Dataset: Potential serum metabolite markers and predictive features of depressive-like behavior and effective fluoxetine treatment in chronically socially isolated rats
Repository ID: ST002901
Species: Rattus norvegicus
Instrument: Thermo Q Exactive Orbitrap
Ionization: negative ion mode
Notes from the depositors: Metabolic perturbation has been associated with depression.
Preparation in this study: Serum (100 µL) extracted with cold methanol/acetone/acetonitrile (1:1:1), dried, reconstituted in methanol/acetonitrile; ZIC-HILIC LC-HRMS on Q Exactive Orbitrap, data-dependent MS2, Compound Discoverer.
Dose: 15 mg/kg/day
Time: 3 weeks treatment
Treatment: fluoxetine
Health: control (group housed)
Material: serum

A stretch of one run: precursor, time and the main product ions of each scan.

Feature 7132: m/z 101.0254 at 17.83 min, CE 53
(101.0253,67) (76.0151,60) (71.0138,58) (59.0137,100)

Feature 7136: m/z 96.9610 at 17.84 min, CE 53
(96.9611,100) (79.9578,33) (78.9595,40) (55.0371,6)

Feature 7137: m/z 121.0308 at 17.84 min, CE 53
(121.0310,100) (114.7863,25) (109.9803,30) (92.5060,25) (74.3485,22) (68.2737,22)
(61.3919,22)

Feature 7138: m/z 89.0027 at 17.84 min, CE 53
(87.0094,63) (71.0140,100)

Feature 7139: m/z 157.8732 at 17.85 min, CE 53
(70.9487,20) (70.3739,17) (67.1570,18) (57.9755,100)

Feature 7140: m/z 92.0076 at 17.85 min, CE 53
(63.9397,100) (63.8470,80) (54.4713,74) (53.1959,86) (51.4410,76) (51.2644,85)
(50.7683,86)

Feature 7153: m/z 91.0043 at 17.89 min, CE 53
(66.1726,98) (54.8673,95) (54.6204,100) (50.6747,89)

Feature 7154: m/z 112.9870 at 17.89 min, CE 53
(110.6992,12) (81.7476,11) (68.9957,100) (60.8273,11) (52.8065,11) (52.3601,11)
(52.1968,10)

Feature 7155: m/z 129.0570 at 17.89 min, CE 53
(84.9437,100) (81.1821,60) (66.1587,38)

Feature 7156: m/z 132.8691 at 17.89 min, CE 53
(132.8692,100) (84.2190,10) (60.2471,8) (50.1159,8)

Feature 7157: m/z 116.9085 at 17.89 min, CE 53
(99.9269,100) (90.2653,42) (73.0299,58) (72.5952,45) (60.5374,42) (60.2883,33)
(59.3488,35) (53.5835,37) (53.3704,32)

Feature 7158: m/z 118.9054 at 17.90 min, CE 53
(112.9444,81) (109.0014,100) (92.0210,77) (75.9589,84)

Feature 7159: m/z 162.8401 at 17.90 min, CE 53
(162.8402,100) (115.1126,45) (81.9829,43) (68.0416,45)

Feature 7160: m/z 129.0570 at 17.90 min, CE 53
(111.7875,67) (102.3923,65) (94.3926,62) (85.0660,100) (73.7333,63) (72.3304,74)
(63.5106,60) (59.5723,64) (57.1669,66)

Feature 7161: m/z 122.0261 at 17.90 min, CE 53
(122.0260,100) (94.0304,62) (86.4970,42) (85.4549,40) (75.3613,47) (61.9882,58)
(53.1554,42)

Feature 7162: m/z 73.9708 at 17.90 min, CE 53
(55.6848,100) (52.7642,100)

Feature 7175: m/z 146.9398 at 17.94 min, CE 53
(128.0994,5) (87.9259,5) (62.9378,4) (61.9882,100)

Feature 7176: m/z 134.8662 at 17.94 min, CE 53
(134.8668,100) (103.9657,9) (91.9740,11) (89.0251,13) (75.0088,8)

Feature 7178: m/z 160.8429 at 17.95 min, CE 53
(160.8426,76) (88.9871,41) (80.9890,42) (73.0296,100)

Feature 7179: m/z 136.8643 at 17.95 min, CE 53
(136.8641,67) (104.9917,25) (93.0355,100) (91.9746,34) (73.9743,23)

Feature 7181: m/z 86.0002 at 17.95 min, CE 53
(86.0000,100) (74.3474,76) (71.5303,78) (55.2843,67) (51.8791,70) (51.0770,58)
(50.2825,58)

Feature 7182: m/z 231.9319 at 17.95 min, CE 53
(228.4795,83) (199.9120,100) (180.4731,87) (128.6568,83) (97.7160,87) (90.6960,75)
(75.0416,75) (71.1354,73) (66.5480,75) (56.1443,67) (54.1750,74)

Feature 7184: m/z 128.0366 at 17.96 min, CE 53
(109.3929,87) (101.3368,100) (99.0479,90) (86.6074,79) (86.1873,85) (62.2304,83)
(62.1675,77) (56.3741,77)

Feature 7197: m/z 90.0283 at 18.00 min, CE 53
(90.0285,100) (84.5460,4) (81.4345,4) (74.7924,4) (58.2833,3) (55.2274,4)

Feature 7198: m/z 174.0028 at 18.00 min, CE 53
(138.8587,5) (130.8986,5) (108.7702,5) (90.3089,5) (68.6260,5) (68.2418,5)
(61.9883,100) (52.2791,4)

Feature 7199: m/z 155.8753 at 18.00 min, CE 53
(155.8757,25) (125.7276,20) (104.5970,19) (96.6984,18) (86.3923,18) (73.8018,18)
(69.6704,19) (57.9755,100) (53.8957,16) (50.8768,17)

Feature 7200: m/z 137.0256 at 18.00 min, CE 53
(137.0253,19) (93.0353,100) (91.9737,22) (78.0196,13) (73.9464,11)

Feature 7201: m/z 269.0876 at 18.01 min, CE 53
(117.0352,51) (115.9333,53) (108.8894,56) (101.0631,49) (89.0250,100)

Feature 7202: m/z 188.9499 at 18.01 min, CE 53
(64.9607,93) (62.5297,81) (62.2838,80) (61.4507,83) (58.8483,94) (50.8275,100)

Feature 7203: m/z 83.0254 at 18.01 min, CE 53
(83.0252,100) (63.8561,54) (58.5420,49)

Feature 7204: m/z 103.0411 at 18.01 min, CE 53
(90.3699,100) (68.3847,86) (62.8639,88)

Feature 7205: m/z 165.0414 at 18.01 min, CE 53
(132.1111,100) (126.3612,84) (98.1953,82) (75.8809,69)

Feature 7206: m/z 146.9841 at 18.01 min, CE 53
(91.9752,5) (89.0250,5) (85.8910,4) (73.8837,4) (61.9883,100)

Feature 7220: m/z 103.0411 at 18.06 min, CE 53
(103.0409,52) (73.0299,44) (59.0137,100) (57.0345,61) (50.9145,21)

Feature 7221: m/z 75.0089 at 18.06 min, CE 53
(75.0089,100) (72.7031,7) (59.6819,7) (56.4862,8) (55.8502,7)

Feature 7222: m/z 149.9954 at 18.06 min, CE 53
(111.7514,97) (60.8017,100)

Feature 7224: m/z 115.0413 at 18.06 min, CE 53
(91.5749,98) (89.7081,94) (85.3337,100) (69.2558,97) (51.0748,93)

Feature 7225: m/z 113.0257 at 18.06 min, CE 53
(91.9738,26) (85.0299,20) (76.1104,13) (68.9958,100) (62.0779,11) (51.9597,11)

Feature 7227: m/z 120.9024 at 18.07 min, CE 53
(79.0785,100) (65.0804,71) (59.9261,87)

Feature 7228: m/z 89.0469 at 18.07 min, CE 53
(87.0095,71) (71.0139,100)

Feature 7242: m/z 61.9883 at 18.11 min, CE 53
(61.9883,100)

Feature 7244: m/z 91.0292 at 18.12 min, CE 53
(91.0299,100) (66.4102,27) (62.1404,27) (57.3092,33)

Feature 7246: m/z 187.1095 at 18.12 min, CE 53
(187.1103,100) (128.9078,22) (116.9623,24) (115.0220,29) (99.8805,22) (91.9729,25)

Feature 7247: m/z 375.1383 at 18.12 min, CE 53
(259.1559,43) (253.5487,37) (187.1102,100) (186.8717,47) (184.2524,43) (166.5813,42)
(102.2814,35) (71.1354,41) (65.3529,36) (58.4591,39)

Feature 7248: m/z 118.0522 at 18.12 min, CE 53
(104.2885,93) (91.1284,98) (84.5054,98) (80.1710,90) (80.1253,100) (70.4030,93)
(54.5642,81)

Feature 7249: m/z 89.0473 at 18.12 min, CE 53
(87.0093,75) (71.0140,100)

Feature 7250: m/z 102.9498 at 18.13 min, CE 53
(73.0297,55) (59.0136,100) (57.0345,41)

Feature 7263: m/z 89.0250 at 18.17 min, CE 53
(89.0250,100) (87.0093,2) (71.0138,3)

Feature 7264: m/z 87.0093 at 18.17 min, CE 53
(87.0094,100) (61.9472,19)

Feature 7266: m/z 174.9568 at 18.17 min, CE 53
(146.9625,100) (118.9673,84) (118.9572,23) (91.9745,30) (90.9718,37) (83.9663,29)
(53.9065,22)

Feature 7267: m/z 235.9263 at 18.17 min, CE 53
(204.8017,76) (171.4090,72) (159.3914,100) (96.9369,76) (87.9494,70) (82.3248,69)
(77.2291,70) (53.3119,81)

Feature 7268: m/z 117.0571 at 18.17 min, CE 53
(99.9266,100) (73.0297,86) (63.9769,52) (55.9065,51)

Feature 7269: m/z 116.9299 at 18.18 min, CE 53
(116.9299,100) (99.9269,89) (90.0631,35) (73.0298,35) (61.9364,29)

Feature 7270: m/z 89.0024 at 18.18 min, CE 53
(87.0094,55) (71.0139,100)

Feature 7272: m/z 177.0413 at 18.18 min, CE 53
(141.4503,87) (131.6354,89) (129.9534,83) (118.1215,100) (107.6502,84) (99.6387,68)
(73.7045,69)

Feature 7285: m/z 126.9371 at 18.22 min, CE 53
(83.8493,42) (82.9464,100) (54.3990,30) (53.7994,27) (50.3485,28)

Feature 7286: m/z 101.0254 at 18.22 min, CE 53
(101.0257,100) (94.8930,54) (89.0507,56) (73.0298,70) (59.0134,53) (58.9565,50)

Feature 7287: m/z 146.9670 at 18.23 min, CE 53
(121.0112,3) (102.9497,4) (91.9720,3) (89.0253,4) (87.9259,4) (71.0230,4)
(61.9883,100) (59.0138,3) (54.0295,3)

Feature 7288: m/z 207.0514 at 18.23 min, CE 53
(176.6664,100) (102.5873,95) (94.7811,98) (91.4461,80) (84.1807,85) (73.5256,84)
(64.8741,90) (52.1586,73) (51.0809,77) (50.7545,75)

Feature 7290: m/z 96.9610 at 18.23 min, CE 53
(96.9610,100) (79.9578,31) (78.9595,33) (70.5103,7)

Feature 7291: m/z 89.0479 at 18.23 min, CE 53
(87.0095,55) (71.0139,100)

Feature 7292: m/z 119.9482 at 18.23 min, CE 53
(73.3778,17) (61.9883,100) (56.5510,22)

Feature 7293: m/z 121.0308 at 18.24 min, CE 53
(121.0307,100) (92.4175,24) (89.8296,22) (77.4517,23) (64.1866,21) (60.6008,19)

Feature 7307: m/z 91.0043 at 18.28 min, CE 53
(86.0215,100) (85.9606,82) (85.8919,98) (84.0688,86) (83.1160,92) (76.0260,78)
(73.8807,85) (73.0774,83) (71.9544,95) (68.0251,86) (62.9559,84) (55.9715,94)
(53.8970,84) (51.0688,76)

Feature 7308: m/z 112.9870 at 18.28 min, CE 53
(68.9958,100) (64.4847,11) (50.9195,9)

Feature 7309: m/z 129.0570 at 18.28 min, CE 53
(95.8025,40) (84.9436,100) (79.5981,36) (64.6929,34) (63.6195,45)

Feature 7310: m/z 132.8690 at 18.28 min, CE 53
(132.8693,100) (101.7798,11) (84.7437,10) (63.8490,10) (56.9318,9) (52.8164,9)

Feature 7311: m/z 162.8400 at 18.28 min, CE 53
(162.8401,100) (134.0962,27) (101.4630,23) (95.9361,23) (94.3222,21) (65.4947,20)
(58.4014,24) (53.6238,18)

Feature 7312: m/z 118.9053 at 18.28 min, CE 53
(104.6166,87) (89.2888,91) (74.9683,100) (61.8473,89)

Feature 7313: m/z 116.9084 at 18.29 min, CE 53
(114.9971,39) (99.9270,100) (93.0169,32)

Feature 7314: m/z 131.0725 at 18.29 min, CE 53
(131.0725,100) (127.9407,44) (87.0455,42) (85.0663,71) (74.9939,40)

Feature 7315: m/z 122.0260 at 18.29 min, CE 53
(122.0261,86) (114.0529,43) (111.0521,34) (94.0308,100) (61.9882,64) (54.9063,30)

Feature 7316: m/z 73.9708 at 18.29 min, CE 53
(66.3715,100) (57.1804,97)

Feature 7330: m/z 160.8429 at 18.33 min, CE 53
(160.8434,100) (153.4361,29) (94.7888,36) (73.1898,29) (73.0296,90) (59.0136,38)
(55.7124,26)

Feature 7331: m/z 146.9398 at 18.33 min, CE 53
(141.6053,4) (115.2443,4) (91.8161,5) (89.0251,12) (87.9260,5) (79.2896,5)
(78.2432,4) (71.8683,4) (65.6026,4) (61.9883,100)

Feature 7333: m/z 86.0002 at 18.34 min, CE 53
(86.0002,100) (80.1045,46) (78.6279,42) (60.3475,48) (60.2816,50)

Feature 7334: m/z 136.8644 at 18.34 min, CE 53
(136.8640,47) (124.1365,19) (124.1254,16) (93.0353,100) (91.9764,24)

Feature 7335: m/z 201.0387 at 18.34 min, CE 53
(154.8121,22) (100.9629,21) (89.0251,100)

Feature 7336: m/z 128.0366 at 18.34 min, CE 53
(128.0370,100) (84.5968,65) (68.6465,75) (64.8771,78) (58.4995,82) (53.4542,65)

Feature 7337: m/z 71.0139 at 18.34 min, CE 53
(71.0139,100) (57.2722,26)

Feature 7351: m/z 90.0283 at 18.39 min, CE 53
(90.0284,100) (88.0126,4) (79.9875,4) (72.3736,4) (70.8691,4) (61.6180,4)

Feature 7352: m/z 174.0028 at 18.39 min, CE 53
(104.1492,4) (79.1059,4) (74.6319,4) (69.6052,4) (61.9883,100) (59.0210,4)
(51.6123,3)

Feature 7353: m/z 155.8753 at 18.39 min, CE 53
(155.8755,17) (91.9728,14) (85.8871,12) (57.9755,100)

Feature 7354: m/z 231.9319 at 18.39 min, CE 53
(165.7670,77) (150.6981,50) (142.8310,51) (104.4775,52) (99.9265,100) (97.7225,47)
(86.9666,47) (77.4525,61) (60.4123,44)

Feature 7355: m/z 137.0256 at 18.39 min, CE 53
(100.6721,14) (93.0354,100) (66.9961,14) (60.0943,12) (57.4251,12) (56.3765,12)

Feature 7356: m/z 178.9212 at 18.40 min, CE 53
(129.3561,100) (120.6835,75) (100.7653,79) (99.6136,92) (98.1094,80) (88.5924,93)
(74.6224,77) (57.9755,94) (55.3278,68)

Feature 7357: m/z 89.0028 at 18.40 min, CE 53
(87.0092,53) (72.9933,21) (71.0139,100)

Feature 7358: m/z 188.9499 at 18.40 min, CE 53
(176.6635,87) (175.4404,94) (136.1300,100) (112.7201,77) (100.6192,84) (83.1759,75)
(75.6838,69) (72.7164,83) (71.4603,73) (68.8130,63) (54.6948,67) (54.3224,77)
(53.0681,69)

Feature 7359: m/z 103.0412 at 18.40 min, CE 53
(69.9181,85) (60.2640,100) (57.9480,92)

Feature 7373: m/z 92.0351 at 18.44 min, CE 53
(92.0352,100) (90.0200,5) (84.8695,5) (83.9269,5) (83.9160,5) (77.9079,5)
(73.9992,7) (71.8853,5) (68.0769,5) (64.9660,5) (61.0262,6) (60.9932,5)
(57.8966,6) (50.9117,6)

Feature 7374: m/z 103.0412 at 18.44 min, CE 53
(103.0413,87) (73.0297,74) (59.0136,100) (57.0343,85)
